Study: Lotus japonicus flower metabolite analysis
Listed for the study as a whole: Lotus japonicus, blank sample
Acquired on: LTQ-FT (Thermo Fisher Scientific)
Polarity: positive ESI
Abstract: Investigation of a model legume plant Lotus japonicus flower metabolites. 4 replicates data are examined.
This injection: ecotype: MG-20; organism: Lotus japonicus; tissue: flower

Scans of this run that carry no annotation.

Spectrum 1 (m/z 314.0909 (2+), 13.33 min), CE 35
#;mz;abundance (%)
1;130.048;82
2;240.666;15
3;249.680;70
4;273.429;9
5;276.756;18
6;282.672;35
7;305.505;60
8;306.273;16
9;369.062;100
10;370.061;16
11;371.133;8
12;498.071;62
13;499.114;10
14;538.091;10

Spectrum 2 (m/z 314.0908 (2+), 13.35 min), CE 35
#;mz;abundance (%)
1;130.087;95
2;240.661;17
3;249.615;76
4;276.699;22
5;282.686;44
6;305.565;72
7;306.405;13
8;369.087;100
9;370.199;15
10;371.169;11
11;409.157;9
12;498.028;66
13;499.216;15
14;538.219;10

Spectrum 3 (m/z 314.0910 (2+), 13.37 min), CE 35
#;mz;abundance (%)
1;130.087;86
2;240.641;14
3;249.684;62
4;273.637;8
5;276.710;11
6;282.710;33
7;305.660;81
8;369.089;100
9;370.142;17
10;371.206;9
11;498.129;56
12;499.150;11
13;500.199;7
14;537.999;9

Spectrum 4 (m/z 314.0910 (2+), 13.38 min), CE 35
#;mz;abundance (%)
1;130.037;87
2;240.644;21
3;249.659;80
4;276.695;16
5;282.749;36
6;305.623;96
7;306.707;10
8;369.092;100
9;370.235;16
10;371.241;9
11;408.998;8
12;498.099;61
13;499.148;14
14;538.166;9

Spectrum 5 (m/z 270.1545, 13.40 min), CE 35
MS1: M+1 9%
#;mz;abundance (%)
1;252.943;100

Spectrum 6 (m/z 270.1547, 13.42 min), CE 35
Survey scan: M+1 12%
#;mz;abundance (%)
1;252.869;100

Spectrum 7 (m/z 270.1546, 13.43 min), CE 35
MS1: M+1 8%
#;mz;abundance (%)
1;252.882;100

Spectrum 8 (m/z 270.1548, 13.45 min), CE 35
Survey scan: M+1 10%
#;mz;abundance (%)
1;252.887;100

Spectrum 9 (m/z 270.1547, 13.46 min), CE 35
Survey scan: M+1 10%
#;mz;abundance (%)
1;252.862;100

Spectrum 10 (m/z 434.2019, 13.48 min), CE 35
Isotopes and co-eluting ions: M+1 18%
#;mz;abundance (%)
1;136.064;6
2;147.144;4
3;165.006;17
4;182.051;100
5;183.080;2

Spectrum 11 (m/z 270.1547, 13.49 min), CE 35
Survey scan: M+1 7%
#;mz;abundance (%)
1;252.905;100

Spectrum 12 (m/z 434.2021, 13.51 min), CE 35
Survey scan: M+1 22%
#;mz;abundance (%)
1;136.137;6
2;147.051;4
3;165.104;16
4;182.072;100
5;183.116;3

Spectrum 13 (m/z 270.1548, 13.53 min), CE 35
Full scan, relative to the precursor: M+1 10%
#;mz;abundance (%)
1;252.898;100

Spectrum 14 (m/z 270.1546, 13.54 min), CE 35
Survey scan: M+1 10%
#;mz;abundance (%)
1;252.955;100

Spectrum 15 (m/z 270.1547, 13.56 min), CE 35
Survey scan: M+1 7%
#;mz;abundance (%)
1;252.959;100

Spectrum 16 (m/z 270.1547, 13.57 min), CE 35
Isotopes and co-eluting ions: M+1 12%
#;mz;abundance (%)
1;252.881;100

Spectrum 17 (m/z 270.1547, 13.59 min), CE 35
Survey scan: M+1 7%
#;mz;abundance (%)
1;252.918;100

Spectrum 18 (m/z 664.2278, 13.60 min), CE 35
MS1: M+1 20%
#;mz;abundance (%)
1;211.065;17
2;228.908;15
3;255.161;18
4;264.989;35
5;306.895;33
6;322.836;16
7;364.749;100
8;438.246;16
9;438.918;30
10;454.958;12
11;460.795;15
12;496.504;32
13;628.020;8
14;628.676;22

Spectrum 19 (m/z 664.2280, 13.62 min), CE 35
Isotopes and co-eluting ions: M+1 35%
#;mz;abundance (%)
1;211.033;15
2;228.973;10
3;255.031;18
4;264.874;36
5;306.876;32
6;323.025;15
7;364.729;100
8;421.076;9
9;438.805;33
10;454.676;18
11;460.765;12
12;495.935;10
13;496.761;25
14;628.557;24

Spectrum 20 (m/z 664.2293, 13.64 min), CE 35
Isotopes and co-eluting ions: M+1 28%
#;mz;abundance (%)
1;211.118;17
2;229.017;11
3;254.955;19
4;264.932;46
5;307.087;31
6;322.744;14
7;364.820;100
8;421.087;9
9;438.005;9
10;438.754;30
11;454.655;15
12;460.525;18
13;592.703;13
14;628.719;20

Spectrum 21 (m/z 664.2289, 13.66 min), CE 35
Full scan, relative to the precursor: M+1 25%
#;mz;abundance (%)
1;210.994;21
2;255.005;21
3;264.924;33
4;306.822;44
5;322.943;13
6;364.821;100
7;402.684;12
8;438.709;37
9;454.681;17
10;460.705;11
11;495.892;12
12;496.808;25
13;592.577;11
14;628.575;29

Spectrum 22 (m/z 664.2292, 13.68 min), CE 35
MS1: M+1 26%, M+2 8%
#;mz;abundance (%)
1;211.082;23
2;255.020;22
3;264.971;53
4;307.076;43
5;322.813;19
6;364.352;37
7;364.957;100
8;402.777;13
9;421.053;11
10;495.844;13
11;496.605;36
12;592.644;16
13;628.100;13
14;628.709;27

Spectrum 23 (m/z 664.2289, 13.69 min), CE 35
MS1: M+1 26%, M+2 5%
#;mz;abundance (%)
1;211.110;18
2;228.998;11
3;255.012;20
4;264.947;40
5;306.922;37
6;322.982;17
7;364.073;9
8;364.787;100
9;438.140;8
10;438.878;33
11;454.969;12
12;460.738;14
13;496.536;31
14;628.652;24

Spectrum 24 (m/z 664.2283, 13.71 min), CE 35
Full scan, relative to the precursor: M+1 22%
#;mz;abundance (%)
1;211.084;12
2;228.887;11
3;255.023;12
4;264.930;37
5;306.946;34
6;322.942;11
7;364.724;100
8;402.689;9
9;438.702;36
10;454.861;18
11;460.679;13
12;496.510;33
13;628.239;19
14;628.885;12

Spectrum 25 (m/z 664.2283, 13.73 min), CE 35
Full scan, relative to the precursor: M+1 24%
#;mz;abundance (%)
1;211.137;16
2;229.111;11
3;255.043;17
4;264.922;32
5;287.067;6
6;307.110;30
7;322.765;9
8;364.814;100
9;402.714;9
10;420.998;10
11;454.942;16
12;460.495;11
13;496.660;25
14;628.624;20

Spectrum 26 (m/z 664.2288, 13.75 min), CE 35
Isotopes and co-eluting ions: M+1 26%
#;mz;abundance (%)
1;211.066;9
2;255.062;16
3;264.972;36
4;306.885;33
5;323.009;11
6;364.753;100
7;420.905;7
8;438.788;29
9;454.651;18
10;460.806;11
11;496.555;26
12;592.671;12
13;628.065;9
14;628.772;17

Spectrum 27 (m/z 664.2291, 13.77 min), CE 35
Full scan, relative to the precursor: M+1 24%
#;mz;abundance (%)
1;211.068;17
2;228.998;11
3;255.122;15
4;265.041;28
5;306.989;31
6;322.871;15
7;364.704;100
8;421.088;8
9;454.824;14
10;460.558;13
11;496.030;8
12;496.753;23
13;628.173;12
14;628.844;18

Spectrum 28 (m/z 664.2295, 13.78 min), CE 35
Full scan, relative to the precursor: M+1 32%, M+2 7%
#;mz;abundance (%)
1;211.035;13
2;255.092;18
3;264.872;39
4;286.757;10
5;306.791;38
6;322.846;9
7;364.737;100
8;402.698;13
9;438.761;27
10;454.727;18
11;495.974;8
12;496.727;30
13;627.906;11
14;628.646;27

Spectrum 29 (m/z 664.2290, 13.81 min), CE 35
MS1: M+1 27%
#;mz;abundance (%)
1;211.168;15
2;228.953;11
3;255.101;19
4;264.914;36
5;306.928;37
6;322.930;13
7;364.782;100
8;402.731;15
9;438.198;8
10;438.955;37
11;454.793;16
12;495.885;9
13;496.702;30
14;628.349;30

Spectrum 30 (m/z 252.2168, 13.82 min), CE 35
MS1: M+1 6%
#;mz;abundance (%)
1;175.159;4
2;197.152;2
3;207.096;100
4;208.156;12
5;235.040;2

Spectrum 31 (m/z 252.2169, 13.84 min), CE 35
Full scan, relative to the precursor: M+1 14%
#;mz;abundance (%)
1;175.092;3
2;207.081;100
3;208.202;10
4;235.119;3

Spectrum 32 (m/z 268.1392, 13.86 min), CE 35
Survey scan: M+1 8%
#;mz;abundance (%)
1;88.977;24
2;163.025;4
3;196.914;13
4;211.154;5
5;215.103;5
6;223.091;3
7;232.213;10
8;232.824;92
9;250.144;68
10;250.870;100

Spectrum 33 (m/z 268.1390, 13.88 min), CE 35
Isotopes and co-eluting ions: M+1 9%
#;mz;abundance (%)
1;89.012;23
2;162.994;4
3;180.114;2
4;197.020;14
5;210.927;5
6;215.080;5
7;232.900;100
8;250.146;65
9;250.868;84

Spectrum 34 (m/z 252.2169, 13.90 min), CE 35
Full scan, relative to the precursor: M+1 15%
#;mz;abundance (%)
1;175.161;3
2;207.074;100
3;208.093;10
4;233.112;2
5;235.160;4

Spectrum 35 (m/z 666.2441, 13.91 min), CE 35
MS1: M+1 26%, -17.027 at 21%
#;mz;abundance (%)
1;285.011;24
2;306.978;7
3;325.011;14
4;326.750;13
5;342.949;6
6;364.841;21
7;457.118;12
8;458.947;48
9;474.849;10
10;496.496;15
11;516.613;43
12;630.923;19
13;648.260;27
14;648.905;100

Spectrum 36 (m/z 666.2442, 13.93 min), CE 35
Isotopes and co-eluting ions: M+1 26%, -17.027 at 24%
#;mz;abundance (%)
1;284.974;21
2;306.942;8
3;325.147;9
4;326.800;11
5;342.967;5
6;364.784;17
7;456.897;13
8;458.751;48
9;474.818;8
10;496.497;7
11;516.062;7
12;516.709;28
13;630.908;15
14;648.741;100

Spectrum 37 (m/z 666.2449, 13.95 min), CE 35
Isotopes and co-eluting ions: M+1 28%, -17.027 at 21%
#;mz;abundance (%)
1;284.845;19
2;306.962;7
3;325.176;11
4;326.808;11
5;342.829;7
6;364.774;20
7;456.916;12
8;458.199;6
9;458.812;41
10;474.815;9
11;496.168;7
12;516.544;42
13;631.071;13
14;648.681;100

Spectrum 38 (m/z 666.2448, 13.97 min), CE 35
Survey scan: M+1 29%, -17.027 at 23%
#;mz;abundance (%)
1;284.985;24
2;306.986;9
3;325.117;14
4;326.839;15
5;364.832;23
6;456.948;16
7;458.799;61
8;474.751;12
9;496.734;8
10;516.031;8
11;516.788;41
12;630.848;20
13;648.110;13
14;648.741;100

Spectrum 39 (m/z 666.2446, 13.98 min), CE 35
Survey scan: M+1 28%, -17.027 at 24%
#;mz;abundance (%)
1;284.975;26
2;306.983;10
3;325.067;15
4;326.861;13
5;342.862;7
6;364.817;20
7;457.004;16
8;458.846;53
9;474.770;8
10;496.560;9
11;516.618;42
12;631.170;12
13;647.982;10
14;648.816;100

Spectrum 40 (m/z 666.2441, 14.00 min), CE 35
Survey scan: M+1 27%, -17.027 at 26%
#;mz;abundance (%)
1;284.970;29
2;307.046;8
3;325.002;12
4;327.003;11
5;364.914;18
6;457.092;15
7;458.982;49
8;474.911;10
9;496.492;12
10;516.184;12
11;516.788;33
12;631.058;15
13;648.202;15
14;648.803;100

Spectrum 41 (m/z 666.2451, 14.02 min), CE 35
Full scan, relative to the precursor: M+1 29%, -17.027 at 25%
#;mz;abundance (%)
1;284.902;21
2;306.831;8
3;325.076;7
4;326.776;10
5;364.754;18
6;456.980;14
7;458.768;44
8;474.885;8
9;496.515;9
10;516.000;6
11;516.673;37
12;631.112;13
13;648.082;7
14;648.755;100

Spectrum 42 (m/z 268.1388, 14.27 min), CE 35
#;mz;abundance (%)
1;89.097;7
2;136.012;100
3;137.145;5
4;196.993;4
5;232.080;3
6;232.806;31
7;250.104;13
8;250.862;36

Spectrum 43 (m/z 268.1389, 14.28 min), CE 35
#;mz;abundance (%)
1;89.076;9
2;136.070;100
3;137.091;6
4;163.043;2
5;197.067;6
6;215.060;3
7;232.244;5
8;232.866;37
9;249.914;20
10;250.803;42

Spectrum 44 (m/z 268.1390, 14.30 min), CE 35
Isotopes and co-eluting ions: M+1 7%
#;mz;abundance (%)
1;89.041;15
2;136.064;100
3;137.179;5
4;163.021;4
5;197.075;6
6;215.154;3
7;232.824;56
8;250.179;34
9;250.934;58

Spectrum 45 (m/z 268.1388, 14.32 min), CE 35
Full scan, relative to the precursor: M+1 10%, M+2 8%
#;mz;abundance (%)
1;89.061;18
2;136.024;100
3;137.091;4
4;162.843;4
5;196.995;11
6;215.146;5
7;233.012;63
8;249.895;32
9;250.776;88

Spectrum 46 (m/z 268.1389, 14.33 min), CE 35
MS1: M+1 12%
#;mz;abundance (%)
1;88.995;28
2;136.046;94
3;137.174;6
4;163.012;5
5;180.119;3
6;197.027;15
7;211.061;2
8;215.022;6
9;232.278;18
10;232.944;77
11;234.035;2
12;249.986;51
13;250.838;100
14;251.726;3

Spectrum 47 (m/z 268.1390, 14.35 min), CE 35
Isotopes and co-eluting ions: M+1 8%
#;mz;abundance (%)
1;89.041;24
2;136.021;85
3;137.140;5
4;162.987;4
5;180.180;3
6;197.033;13
7;215.101;6
8;232.872;100

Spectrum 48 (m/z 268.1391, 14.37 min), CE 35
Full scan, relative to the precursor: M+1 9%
#;mz;abundance (%)
1;89.008;21
2;136.060;58
3;137.087;4
4;163.020;3
5;180.154;3
6;196.941;14
7;210.976;2
8;215.011;6
9;232.820;100
10;250.113;43
11;250.848;95

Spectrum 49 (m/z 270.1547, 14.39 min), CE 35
#;mz;abundance (%)
1;251.969;5
2;252.927;100

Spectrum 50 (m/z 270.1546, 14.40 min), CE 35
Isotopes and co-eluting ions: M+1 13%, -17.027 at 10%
#;mz;abundance (%)
1;233.894;2
2;252.916;100

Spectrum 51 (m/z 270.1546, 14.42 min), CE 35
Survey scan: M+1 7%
#;mz;abundance (%)
1;252.919;100

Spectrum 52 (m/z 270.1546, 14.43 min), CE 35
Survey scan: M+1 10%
#;mz;abundance (%)
1;252.926;100

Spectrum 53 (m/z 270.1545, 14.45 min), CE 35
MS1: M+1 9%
#;mz;abundance (%)
1;252.958;100

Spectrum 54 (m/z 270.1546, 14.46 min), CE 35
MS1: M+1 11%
#;mz;abundance (%)
1;252.893;100

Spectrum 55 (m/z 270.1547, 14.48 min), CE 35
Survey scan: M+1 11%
#;mz;abundance (%)
1;252.904;100

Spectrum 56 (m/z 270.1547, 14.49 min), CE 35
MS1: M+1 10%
#;mz;abundance (%)
1;252.922;100

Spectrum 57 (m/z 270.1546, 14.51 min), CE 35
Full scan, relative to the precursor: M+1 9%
#;mz;abundance (%)
1;252.897;100
2;253.804;2

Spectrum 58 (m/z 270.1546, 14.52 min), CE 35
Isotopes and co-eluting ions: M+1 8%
#;mz;abundance (%)
1;252.880;100

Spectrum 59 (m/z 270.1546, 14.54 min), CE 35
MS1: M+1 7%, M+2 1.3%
#;mz;abundance (%)
1;252.901;100

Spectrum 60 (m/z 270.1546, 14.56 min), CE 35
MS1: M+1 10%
#;mz;abundance (%)
1;251.808;4
2;252.926;100

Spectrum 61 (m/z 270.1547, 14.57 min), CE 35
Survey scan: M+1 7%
#;mz;abundance (%)
1;233.749;2
2;252.862;100

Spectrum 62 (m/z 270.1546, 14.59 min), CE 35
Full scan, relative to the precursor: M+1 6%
#;mz;abundance (%)
1;233.847;4
2;252.903;100

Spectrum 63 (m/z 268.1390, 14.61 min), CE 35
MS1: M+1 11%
#;mz;abundance (%)
1;89.072;26
2;136.110;14
3;150.048;16
4;162.963;3
5;196.941;16
6;211.050;2
7;215.092;4
8;232.808;100
9;250.238;60
10;250.940;66

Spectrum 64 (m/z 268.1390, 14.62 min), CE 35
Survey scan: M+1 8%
#;mz;abundance (%)
1;89.108;21
2;136.064;11
3;150.065;18
4;162.932;2
5;180.132;3
6;196.975;15
7;211.106;2
8;215.124;4
9;232.779;100
10;233.903;3
11;250.155;51
12;250.881;75

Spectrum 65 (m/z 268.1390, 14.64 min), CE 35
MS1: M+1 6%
#;mz;abundance (%)
1;89.083;22
2;136.153;11
3;150.103;33
4;151.171;3
5;162.986;2
6;180.090;2
7;196.966;14
8;211.094;2
9;215.006;6
10;232.807;100
11;233.790;2
12;249.979;51
13;250.810;73

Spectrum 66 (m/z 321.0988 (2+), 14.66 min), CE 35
#;mz;abundance (%)
1;130.054;74
2;193.162;10
3;247.783;11
4;256.690;100
5;257.696;11
6;280.624;13
7;289.765;28
8;312.113;13
9;312.739;53
10;383.078;83
11;384.100;9
12;512.121;53
13;513.168;9
14;552.138;10

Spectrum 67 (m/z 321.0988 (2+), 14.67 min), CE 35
#;mz;abundance (%)
1;130.055;69
2;193.132;8
3;247.703;9
4;256.725;100
5;257.642;8
6;289.737;23
7;312.120;13
8;312.773;52
9;383.121;98
10;384.127;14
11;423.127;11
12;512.062;65
13;513.102;11
14;552.174;11

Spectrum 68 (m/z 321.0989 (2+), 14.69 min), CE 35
#;mz;abundance (%)
1;130.130;74
2;238.751;7
3;247.576;9
4;256.668;100
5;257.612;7
6;289.670;28
7;312.528;58
8;383.086;95
9;384.116;21
10;385.099;7
11;423.196;6
12;512.135;58
13;513.158;12
14;552.101;11

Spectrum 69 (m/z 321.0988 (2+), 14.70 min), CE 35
#;mz;abundance (%)
1;130.042;74
2;247.520;11
3;256.730;100
4;280.722;8
5;289.666;32
6;312.518;61
7;313.124;10
8;383.115;94
9;384.072;13
10;385.089;10
11;423.267;10
12;512.157;60
13;513.135;12
14;552.147;12

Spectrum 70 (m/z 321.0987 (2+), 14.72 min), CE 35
#;mz;abundance (%)
1;130.134;69
2;247.577;9
3;256.705;100
4;257.570;10
5;289.750;19
6;312.468;49
7;313.316;11
8;383.102;90
9;384.106;12
10;385.156;7
11;423.125;11
12;512.076;51
13;513.228;10
14;552.093;11

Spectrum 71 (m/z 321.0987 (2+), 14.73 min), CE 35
#;mz;abundance (%)
1;130.029;54
2;247.863;7
3;256.722;100
4;257.667;10
5;276.657;7
6;289.756;21
7;312.503;43
8;313.290;9
9;383.138;68
10;384.150;9
11;423.147;8
12;512.090;51
13;513.113;9
14;552.100;8

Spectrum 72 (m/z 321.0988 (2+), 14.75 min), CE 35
#;mz;abundance (%)
1;130.075;63
2;238.602;7
3;247.676;8
4;256.722;100
5;289.718;23
6;312.454;50
7;313.132;6
8;383.097;74
9;384.210;12
10;385.166;6
11;423.189;6
12;512.123;52
13;513.133;11
14;552.150;10

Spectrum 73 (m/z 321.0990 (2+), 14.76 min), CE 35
#;mz;abundance (%)
1;130.015;65
2;238.755;9
3;247.668;8
4;256.698;100
5;289.638;28
6;312.489;46
7;313.227;13
8;383.115;82
9;384.140;13
10;385.094;7
11;423.011;10
12;512.098;57
13;513.104;12
14;552.102;13

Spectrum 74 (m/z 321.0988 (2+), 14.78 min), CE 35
#;mz;abundance (%)
1;130.103;66
2;247.767;11
3;256.702;100
4;257.750;12
5;280.768;8
6;289.700;25
7;312.503;48
8;313.170;9
9;383.111;81
10;384.126;14
11;385.186;9
12;512.115;54
13;513.089;10
14;552.244;8

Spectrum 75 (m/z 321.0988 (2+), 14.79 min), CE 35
#;mz;abundance (%)
1;130.050;62
2;247.628;9
3;256.691;100
4;257.650;8
5;289.662;26
6;312.288;21
7;312.911;36
8;383.090;79
9;384.141;14
10;385.124;8
11;423.120;9
12;512.115;55
13;513.166;11
14;552.213;11

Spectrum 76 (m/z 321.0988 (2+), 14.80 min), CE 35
#;mz;abundance (%)
1;130.039;70
2;256.740;100
3;257.652;7
4;280.672;10
5;289.696;18
6;312.489;40
7;313.193;14
8;383.141;86
9;384.129;11
10;385.096;11
11;423.302;13
12;512.190;48
13;513.087;11
14;552.165;17

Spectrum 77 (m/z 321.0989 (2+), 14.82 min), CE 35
#;mz;abundance (%)
1;129.979;75
2;247.530;7
3;256.720;89
4;257.712;11
5;276.818;7
6;289.687;20
7;312.412;51
8;313.092;16
9;383.094;100
10;384.070;16
11;423.128;9
12;512.061;60
13;513.258;11
14;552.227;10

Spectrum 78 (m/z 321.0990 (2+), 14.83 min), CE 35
#;mz;abundance (%)
1;130.095;68
2;247.621;10
3;256.710;100
4;257.602;8
5;289.716;27
6;312.501;49
7;313.415;10
8;383.114;89
9;384.130;14
10;385.188;8
11;423.211;8
12;512.080;61
13;513.163;8
14;552.123;15

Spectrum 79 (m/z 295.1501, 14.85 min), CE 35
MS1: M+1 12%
#;mz;abundance (%)
1;145.016;3
2;162.944;8
3;179.983;21
4;248.998;57
5;250.074;9
6;251.007;3
7;278.129;100
8;279.213;9

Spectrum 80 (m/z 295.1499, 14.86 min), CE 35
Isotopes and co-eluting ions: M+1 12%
#;mz;abundance (%)
1;145.046;3
2;162.949;6
3;180.144;20
4;232.900;2
5;249.048;50
6;250.102;8
7;278.033;100
8;279.072;5

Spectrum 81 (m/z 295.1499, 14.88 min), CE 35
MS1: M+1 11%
#;mz;abundance (%)
1;145.035;2
2;163.065;5
3;180.114;19
4;249.016;54
5;250.089;9
6;250.891;2
7;278.123;100
8;279.187;4

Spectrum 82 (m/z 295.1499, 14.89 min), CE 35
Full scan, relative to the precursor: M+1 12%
#;mz;abundance (%)
1;144.856;3
2;162.996;5
3;180.033;20
4;249.003;59
5;250.100;9
6;250.940;3
7;278.110;100
8;279.186;6

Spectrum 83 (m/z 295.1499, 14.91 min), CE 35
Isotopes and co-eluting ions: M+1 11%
#;mz;abundance (%)
1;145.076;2
2;163.074;5
3;180.088;21
4;249.043;63
5;250.067;10
6;251.007;2
7;278.139;100
8;279.267;5

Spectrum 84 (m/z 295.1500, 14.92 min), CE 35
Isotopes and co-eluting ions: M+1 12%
#;mz;abundance (%)
1;145.030;3
2;162.898;7
3;180.087;20
4;232.858;2
5;249.022;72
6;250.001;12
7;250.905;3
8;278.075;100
9;279.202;5

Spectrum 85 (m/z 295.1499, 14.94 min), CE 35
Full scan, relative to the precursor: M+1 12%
#;mz;abundance (%)
1;144.988;2
2;162.894;6
3;173.076;3
4;180.071;17
5;232.756;2
6;249.023;100
7;250.046;15
8;251.068;3
9;278.117;95
10;279.110;5

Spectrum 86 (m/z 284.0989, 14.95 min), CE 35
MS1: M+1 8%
#;mz;abundance (%)
1;152.027;100
2;153.015;4

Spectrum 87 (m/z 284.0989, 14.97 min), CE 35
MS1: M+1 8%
#;mz;abundance (%)
1;152.055;100
2;153.088;3

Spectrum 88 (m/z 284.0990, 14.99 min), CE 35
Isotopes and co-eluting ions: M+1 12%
#;mz;abundance (%)
1;152.039;100
2;153.102;3

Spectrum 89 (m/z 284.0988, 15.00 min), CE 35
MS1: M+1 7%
#;mz;abundance (%)
1;152.010;100
2;153.000;2

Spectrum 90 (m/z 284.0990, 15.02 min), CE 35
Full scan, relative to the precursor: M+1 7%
#;mz;abundance (%)
1;152.016;100
2;153.018;3

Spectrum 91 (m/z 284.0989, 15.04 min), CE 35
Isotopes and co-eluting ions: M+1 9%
#;mz;abundance (%)
1;151.996;100
2;153.031;3
